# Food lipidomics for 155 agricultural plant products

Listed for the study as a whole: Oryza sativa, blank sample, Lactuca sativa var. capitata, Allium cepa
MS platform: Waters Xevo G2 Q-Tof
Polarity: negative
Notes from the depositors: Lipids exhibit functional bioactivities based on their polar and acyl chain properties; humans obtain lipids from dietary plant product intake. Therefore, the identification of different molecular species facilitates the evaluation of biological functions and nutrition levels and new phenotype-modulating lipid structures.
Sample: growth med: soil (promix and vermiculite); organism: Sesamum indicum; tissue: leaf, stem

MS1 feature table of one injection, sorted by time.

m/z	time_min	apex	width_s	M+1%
146.967	12.01	3.7e2	4	-
669.450	12.01	2.8e2	1	-
158.976	12.02	6.5e2	5	-
109.042	12.02	4.6e2	1	-
195.811	12.02	3.2e2	4	-
197.805	12.02	2.3e2	3	-
257.821	12.02	1.8e2	4	-
142.885	12.02	4.7e2	1	-
288.751	12.03	3.2e2	2	-
197.810	12.03	4.1e2	4	-
221.843	12.03	2.2e2	3	-
318.716	12.03	1.7e2	2	-
109.038	12.04	6.6e2	2	-
157.931	12.04	1.6e2	2	-
261.887	12.04	1.2e2	1	-
322.719	12.04	2.8e2	3	-
162.895	12.04	1.3e2	3	-
669.443	12.04	1.8e2	3	-
282.919	12.04	1.3e2	2	-
951.517	12.05	1.4e2	3	-
187.941	12.05	2.3e2	2	-
134.036	12.05	1.7e2	3	-
148.048	12.05	1.5e2	2	-
124.052	12.06	2.2e2	1	-
300.198	12.07	1.6e2	3	-
109.042	12.07	6.4e2	1	-
219.846	12.08	5.1e2	3	-
255.824	12.08	1.3e2	1	-
197.804	12.08	4.3e2	2	-
286.759	12.08	2.2e2	1	-
146.879	12.08	1.3e2	1	-
121.029	12.09	2.8e2	2	-
159.977	12.09	2.0e2	2	-
142.883	12.09	1.7e2	2	-
180.862	12.09	1.7e2	3	-
669.449	12.10	2.2e2	1	-
243.951	12.10	1.6e2	2	-
107.027	12.10	1.4e2	3	-
299.202	12.11	5.7e2	6	-
106.041	12.11	3.7e2	2	-
255.821	12.11	1.2e2	3	-
146.968	12.11	3.6e2	2	-
697.477	12.11	2.0e2	2	-
125.035	12.11	1.9e2	1	-
142.877	12.12	2.7e2	2	-
123.058	12.13	2.1e2	3	-
119.946	12.13	1.7e2	1	-
219.847	12.14	4.3e2	2	-
320.714	12.14	4.0e2	3	-
1287.205	12.14	3.7e2	2	-
191.019	12.14	2.8e2	3	-
243.903	12.14	2.6e2	1	-
286.763	12.14	1.2e2	2	-
195.811	12.14	3.5e2	3	-
300.198	12.14	1.2e2	2	-
144.878	12.15	2.8e2	5	-
695.455	12.15	1.4e2	4	-
109.042	12.16	6.8e2	2	-
231.930	12.16	1.6e2	3	-
197.796	12.17	1.7e2	3	-
430.634	12.17	1.4e2	2	-
107.022	12.17	1.2e2	3	-
159.974	12.17	1.5e2	2	-
121.038	12.17	1.3e2	4	-
1287.182	12.17	1.8e2	2	-
671.465	12.18	3.0e2	3	-
144.889	12.18	1.5e2	2	-
142.884	12.18	3.2e2	1	-
324.712	12.19	2.2e2	6	-
319.228	12.19	2.0e2	2	-
197.805	12.20	2.2e2	3	-
320.717	12.20	3.6e2	2	-
669.446	12.20	1.8e2	4	-
318.719	12.21	2.7e2	3	-
322.718	12.21	5.7e2	4	-
197.810	12.21	4.2e2	2	-
137.038	12.21	2.2e2	3	-
142.881	12.22	3.2e2	1	-
1286.176	12.22	1.8e2	2	-
257.820	12.22	3.1e2	2	-
937.522	12.22	2.0e2	2	-
1286.211	12.22	1.9e2	2	-
952.510	12.22	1.7e2	1	-
695.471	12.23	1.7e2	3	-
432.620	12.23	2.6e2	2	-
324.714	12.23	2.2e2	2	-
121.043	12.24	2.4e2	2	-
134.894	12.24	1.3e2	1	-
159.980	12.24	1.8e2	1	-
136.054	12.25	2.7e2	2	-
669.450	12.25	1.8e2	1	-
322.711	12.26	3.3e2	1	-
286.759	12.26	1.3e2	1	-
144.882	12.27	4.1e2	5	-
197.808	12.27	2.9e2	2	-
134.036	12.27	1.8e2	6	-
109.040	12.27	5.9e2	16	-
671.467	12.27	1.7e2	4	-
101.934	12.27	1.5e2	2	-
322.716	12.28	4.4e2	7	-
